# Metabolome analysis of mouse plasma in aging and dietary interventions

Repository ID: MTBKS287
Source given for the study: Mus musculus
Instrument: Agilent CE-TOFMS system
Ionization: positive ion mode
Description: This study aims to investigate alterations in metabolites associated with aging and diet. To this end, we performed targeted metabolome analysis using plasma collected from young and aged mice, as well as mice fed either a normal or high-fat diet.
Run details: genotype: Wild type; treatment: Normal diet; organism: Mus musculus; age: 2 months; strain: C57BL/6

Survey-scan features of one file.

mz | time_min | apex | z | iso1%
67.162 | 51.95 | 3.7e3 | - | -
66.230 | 51.96 | 8.5e3 | - | -
97.202 | 51.96 | 2.8e3 | - | -
66.540 | 51.97 | 5.1e3 | - | -
107.073 | 51.97 | 3.5e3 | - | -
68.024 | 51.98 | 4.0e3 | - | -
64.018 | 51.99 | 3.4e3 | - | -
66.493 | 52.01 | 5.2e3 | - | -
162.990 | 52.02 | 4.2e3 | - | -
267.228 | 52.06 | 2.6e3 | - | -
66.371 | 52.07 | 6.6e3 | - | -
65.991 | 52.08 | 9.0e3 | - | -
66.804 | 52.08 | 3.7e3 | - | -
66.484 | 52.09 | 5.4e3 | - | -
425.213 | 52.10 | 7.0e3 | - | -
67.304 | 52.12 | 2.8e3 | - | -
153.031 | 52.13 | 7.5e3 | - | -
135.027 | 52.15 | 3.4e3 | - | -
83.150 | 52.15 | 2.6e3 | - | -
66.898 | 52.17 | 3.6e3 | - | -
116.996 | 52.19 | 5.2e3 | - | -
66.531 | 52.20 | 5.0e3 | - | -
68.022 | 52.20 | 4.0e3 | - | -
297.239 | 52.20 | 2.9e3 | - | -
182.038 | 52.23 | 2.8e3 | - | -
67.332 | 52.23 | 2.7e3 | - | -
153.035 | 52.27 | 6.8e3 | - | -
162.990 | 52.27 | 4.3e3 | - | -
162.996 | 52.29 | 4.2e3 | - | -
67.375 | 52.30 | 2.8e3 | - | -
64.979 | 52.31 | 2.6e3 | - | -
66.488 | 52.33 | 5.5e3 | - | -
66.582 | 52.36 | 5.2e3 | - | -
87.080 | 52.37 | 2.8e3 | - | -
66.413 | 52.39 | 6.2e3 | - | -
107.072 | 52.39 | 3.7e3 | - | -
66.987 | 52.40 | 3.4e3 | - | -
68.075 | 52.40 | 2.8e3 | - | -
297.239 | 52.41 | 3.1e3 | - | -
97.211 | 52.42 | 2.7e3 | - | -
116.996 | 52.43 | 5.5e3 | - | -
182.033 | 52.43 | 3.1e3 | - | -
97.171 | 52.46 | 5.8e3 | - | -
66.253 | 52.49 | 7.8e3 | - | -
68.014 | 52.49 | 3.9e3 | - | -
66.033 | 52.51 | 8.6e3 | - | -
66.230 | 52.51 | 8.6e3 | - | -
66.681 | 52.51 | 4.3e3 | - | -
66.983 | 52.51 | 3.4e3 | - | -
377.323 | 52.51 | 2.8e3 | - | -
83.149 | 52.51 | 2.8e3 | - | -
66.343 | 52.52 | 6.8e3 | - | -
64.020 | 52.56 | 3.7e3 | - | -
67.025 | 52.56 | 3.4e3 | - | -
66.719 | 52.58 | 4.1e3 | - | -
183.211 | 52.59 | 2.5e3 | - | -
153.031 | 52.61 | 6.7e3 | - | -
64.017 | 52.63 | 3.3e3 | - | -
68.998 | 52.65 | 5.6e3 | - | -
66.988 | 52.65 | 3.3e3 | - | -
87.080 | 52.65 | 2.7e3 | - | -
55.037 | 52.66 | 1.0e4 | - | -
66.512 | 52.67 | 5.3e3 | - | -
297.245 | 52.67 | 2.7e3 | - | -
182.033 | 52.70 | 3.3e3 | - | -
116.991 | 52.71 | 6.3e3 | - | -
66.625 | 52.71 | 4.5e3 | - | -
66.983 | 52.71 | 3.2e3 | - | -
153.035 | 52.72 | 6.5e3 | - | -
162.991 | 52.72 | 4.6e3 | - | -
135.028 | 52.72 | 3.6e3 | - | -
66.024 | 52.75 | 9.2e3 | - | -
162.995 | 52.75 | 4.6e3 | - | -
66.756 | 52.75 | 4.0e3 | - | -
66.230 | 52.78 | 8.2e3 | - | -
182.038 | 52.79 | 3.0e3 | - | -
66.196 | 52.81 | 1.3e4 | - | -
66.005 | 52.81 | 8.8e3 | - | -
135.024 | 52.83 | 3.9e3 | - | -
385.291 | 52.83 | 2.7e3 | 1 | 26
297.239 | 52.86 | 2.9e3 | - | -
64.980 | 52.86 | 2.7e3 | - | -
66.029 | 52.88 | 9.1e3 | - | -
153.031 | 52.90 | 7.0e3 | - | -
107.073 | 52.90 | 3.5e3 | - | -
66.253 | 52.92 | 7.7e3 | - | -
107.069 | 52.95 | 3.7e3 | - | -
66.841 | 52.95 | 3.6e3 | - | -
425.220 | 52.97 | 6.3e3 | - | -
65.930 | 52.98 | 1.0e4 | - | -
66.761 | 53.01 | 3.8e3 | - | -
66.296 | 53.05 | 7.4e3 | - | -
125.039 | 53.06 | 3.3e3 | - | -
65.916 | 53.07 | 1.1e4 | - | -
66.728 | 53.07 | 4.2e3 | - | -
297.245 | 53.07 | 2.7e3 | - | -
97.202 | 53.08 | 2.7e3 | - | -
153.035 | 53.09 | 6.9e3 | - | -
425.220 | 53.10 | 6.5e3 | - | -
116.996 | 53.10 | 5.2e3 | - | -
162.991 | 53.10 | 4.1e3 | - | -
64.016 | 53.10 | 3.0e3 | - | -
135.027 | 53.11 | 3.4e3 | - | -
87.080 | 53.11 | 2.7e3 | - | -
55.037 | 53.13 | 1.0e4 | - | -
66.992 | 53.16 | 3.3e3 | - | -
425.213 | 53.18 | 6.9e3 | 1 | 28
457.345 | 53.18 | 2.8e3 | 1 | 33
83.149 | 53.19 | 2.7e3 | - | -
97.171 | 53.20 | 5.9e3 | - | -
68.996 | 53.22 | 5.3e3 | - | -
68.021 | 53.23 | 3.8e3 | - | -
66.432 | 53.26 | 5.9e3 | - | -
385.291 | 53.26 | 2.8e3 | 1 | 24
66.573 | 53.28 | 5.0e3 | - | -
66.484 | 53.29 | 5.4e3 | - | -
64.016 | 53.31 | 3.2e3 | - | -
66.182 | 53.35 | 1.3e4 | - | -
153.031 | 53.35 | 7.2e3 | - | -
107.073 | 53.35 | 3.6e3 | - | -
116.996 | 53.37 | 5.2e3 | - | -
67.002 | 53.37 | 3.2e3 | - | -
153.035 | 53.38 | 6.4e3 | - | -
66.785 | 53.38 | 3.9e3 | - | -
64.019 | 53.40 | 3.4e3 | - | -
93.089 | 53.41 | 4.6e3 | - | -
93.050 | 53.42 | 4.8e3 | - | -
65.944 | 53.43 | 9.5e3 | - | -
116.991 | 53.43 | 5.9e3 | - | -
162.991 | 53.43 | 5.1e3 | - | -
135.023 | 53.43 | 3.6e3 | - | -
182.033 | 53.45 | 3.6e3 | - | -
107.069 | 53.46 | 3.9e3 | - | -
153.035 | 53.47 | 6.9e3 | - | -
165.014 | 53.47 | 2.6e3 | - | -
93.054 | 53.48 | 5.1e3 | - | -
66.024 | 53.50 | 8.8e3 | - | -
66.629 | 53.53 | 4.6e3 | - | -
67.247 | 53.55 | 2.9e3 | - | -
55.037 | 53.58 | 1.0e4 | - | -
66.690 | 53.58 | 4.4e3 | - | -
66.230 | 53.60 | 8.5e3 | - | -
97.211 | 53.60 | 2.6e3 | - | -
66.253 | 53.61 | 7.9e3 | - | -
66.484 | 53.61 | 5.4e3 | - | -
66.024 | 53.63 | 8.7e3 | - | -
162.995 | 53.63 | 4.6e3 | - | -
93.091 | 53.63 | 4.5e3 | - | -
66.983 | 53.65 | 3.2e3 | - | -
66.573 | 53.66 | 4.8e3 | - | -
64.020 | 53.66 | 2.6e3 | - | -
67.242 | 53.67 | 2.9e3 | - | -
297.239 | 53.72 | 2.8e3 | 1 | 21
65.855 | 53.76 | 1.1e4 | - | -
425.220 | 53.77 | 6.9e3 | - | -
67.275 | 53.77 | 2.8e3 | - | -
66.024 | 53.78 | 9.0e3 | - | -
153.035 | 53.80 | 7.4e3 | - | -
116.996 | 53.80 | 5.7e3 | - | -
297.245 | 53.80 | 2.9e3 | - | -
107.069 | 53.82 | 3.8e3 | - | -
64.018 | 53.82 | 3.1e3 | - | -
66.390 | 53.85 | 6.0e3 | - | -
66.230 | 53.86 | 8.0e3 | - | -
135.027 | 53.87 | 3.1e3 | - | -
66.823 | 53.88 | 4.0e3 | - | -
67.389 | 53.90 | 2.5e3 | - | -
66.936 | 53.92 | 3.4e3 | - | -
66.029 | 53.93 | 8.8e3 | - | -
66.427 | 53.93 | 6.0e3 | - | -
68.020 | 53.93 | 4.0e3 | - | -
107.069 | 53.93 | 3.3e3 | - | -
66.606 | 53.96 | 4.5e3 | - | -
66.724 | 53.96 | 4.2e3 | - | -
66.865 | 53.96 | 3.5e3 | - | -
135.024 | 53.96 | 3.2e3 | - | -
66.587 | 53.97 | 4.6e3 | - | -
425.220 | 53.98 | 6.6e3 | - | -
182.038 | 54.02 | 2.7e3 | - | -
297.245 | 54.02 | 2.7e3 | - | -
68.018 | 54.03 | 4.3e3 | - | -
153.031 | 54.06 | 7.3e3 | - | -
65.996 | 54.07 | 9.4e3 | - | -
66.258 | 54.09 | 7.8e3 | - | -
162.990 | 54.10 | 4.8e3 | - | -
66.889 | 54.10 | 3.4e3 | - | -
135.027 | 54.10 | 3.1e3 | - | -
297.239 | 54.10 | 2.9e3 | - | -
66.484 | 54.15 | 5.3e3 | - | -
93.052 | 54.16 | 5.3e3 | - | -
66.936 | 54.16 | 3.3e3 | - | -
87.077 | 54.17 | 2.7e3 | - | -
67.025 | 54.18 | 3.2e3 | - | -
67.002 | 54.18 | 3.1e3 | - | -
66.362 | 54.19 | 6.6e3 | - | -
425.212 | 54.20 | 6.4e3 | - | -
93.088 | 54.21 | 4.7e3 | - | -
67.219 | 54.22 | 3.0e3 | - | -
107.072 | 54.23 | 3.6e3 | - | -
135.026 | 54.23 | 3.4e3 | - | -
